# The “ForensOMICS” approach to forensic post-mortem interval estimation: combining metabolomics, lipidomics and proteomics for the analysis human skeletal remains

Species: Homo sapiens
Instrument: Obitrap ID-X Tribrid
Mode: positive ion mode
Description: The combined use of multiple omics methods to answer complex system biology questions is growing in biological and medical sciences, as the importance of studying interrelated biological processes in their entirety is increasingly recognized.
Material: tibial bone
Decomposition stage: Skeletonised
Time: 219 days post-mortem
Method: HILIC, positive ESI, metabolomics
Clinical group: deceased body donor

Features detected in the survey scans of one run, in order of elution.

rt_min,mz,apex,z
3.28,142.122,2.9e5,-
3.28,137.107,2.5e5,-
3.28,169.097,1.9e5,-
3.28,170.096,9.2e4,-
3.28,217.133,8.1e4,-
3.28,397.280,7.6e4,-
3.28,191.117,6.6e4,-
3.28,203.971,5.6e4,-
3.28,196.107,4.3e4,-
3.28,159.091,3.8e4,-
3.28,295.143,3.8e4,-
3.28,249.159,3.7e4,-
3.29,178.072,3.0e5,1
3.29,189.102,2.6e5,1
3.29,139.050,6.3e4,-
3.29,191.092,5.1e4,-
3.30,180.011,1.6e5,-
3.31,214.118,1.6e5,-
3.31,247.143,1.0e5,-
3.31,157.097,4.7e4,-
3.31,188.091,4.3e4,-
3.31,160.075,3.6e4,-
3.32,236.100,1.0e5,-
3.32,464.372,8.8e4,-
3.32,127.086,7.7e4,-
3.32,262.089,6.5e4,-
3.32,606.368,4.9e4,-
3.32,162.054,4.3e4,-
3.32,166.086,4.2e4,-
3.33,226.118,7.3e4,-
3.33,256.128,5.7e4,-
3.33,240.231,5.6e4,-
3.33,183.149,5.4e4,-
3.33,170.153,4.9e4,-
3.33,207.122,3.8e4,-
3.34,156.113,1.8e5,-
3.34,342.212,1.3e5,-
3.34,158.081,1.2e5,-
3.34,181.108,1.1e5,-
3.34,270.154,7.9e4,-
3.34,640.737,4.9e4,3
3.34,386.238,4.6e4,-
3.34,584.355,4.3e4,-
3.34,538.344,4.3e4,-
3.34,820.010,4.2e4,-
3.34,436.399,3.7e4,-
3.34,327.165,3.6e4,-
3.35,230.174,2.4e5,1
3.35,127.122,2.3e5,-
3.35,276.107,2.1e5,-
3.35,319.135,1.8e5,-
3.35,206.092,1.4e5,-
3.35,271.089,1.0e5,-
3.35,599.378,9.3e4,-
3.35,135.091,7.2e4,-
3.35,713.008,6.6e4,-
3.35,628.382,5.9e4,-
3.35,242.149,5.5e4,-
3.35,235.117,5.3e4,-
3.35,650.394,5.2e4,-
3.35,577.867,5.2e4,-
3.35,492.376,5.0e4,-
3.35,602.942,4.8e4,-
3.35,902.626,4.7e4,-
3.35,580.929,4.6e4,-
3.35,453.784,4.6e4,-
3.35,727.525,4.4e4,-
3.35,842.023,4.3e4,-
3.35,294.169,4.2e4,-
3.35,430.264,4.1e4,-
3.35,144.101,4.1e4,-
3.35,539.717,4.0e4,-
3.35,321.165,3.8e4,-
3.35,567.695,3.7e4,-
3.35,136.086,3.6e4,-
3.35,135.055,6.7e4,-
3.35,154.097,3.7e4,-
3.38,182.081,7.4e4,-
3.38,219.112,7.3e4,-
3.38,165.113,5.7e4,-
3.38,159.091,5.4e4,-
3.38,569.068,4.7e4,-
3.38,672.408,4.7e4,-
3.38,298.089,4.3e4,-
3.38,583.743,4.0e4,-
3.38,819.508,3.9e4,-
3.38,910.122,3.8e4,-
3.38,184.144,3.8e4,-
3.39,209.101,1.4e5,-
3.39,231.169,9.4e4,-
3.39,185.091,7.7e4,-
3.39,187.126,6.6e4,-
3.39,626.396,6.1e4,-
3.39,397.208,5.7e4,-
3.39,553.019,5.0e4,-
3.39,297.241,4.5e4,-
3.39,697.438,4.3e4,-
3.39,250.999,4.0e4,-
3.39,519.041,3.8e4,-
3.39,179.117,3.7e4,-
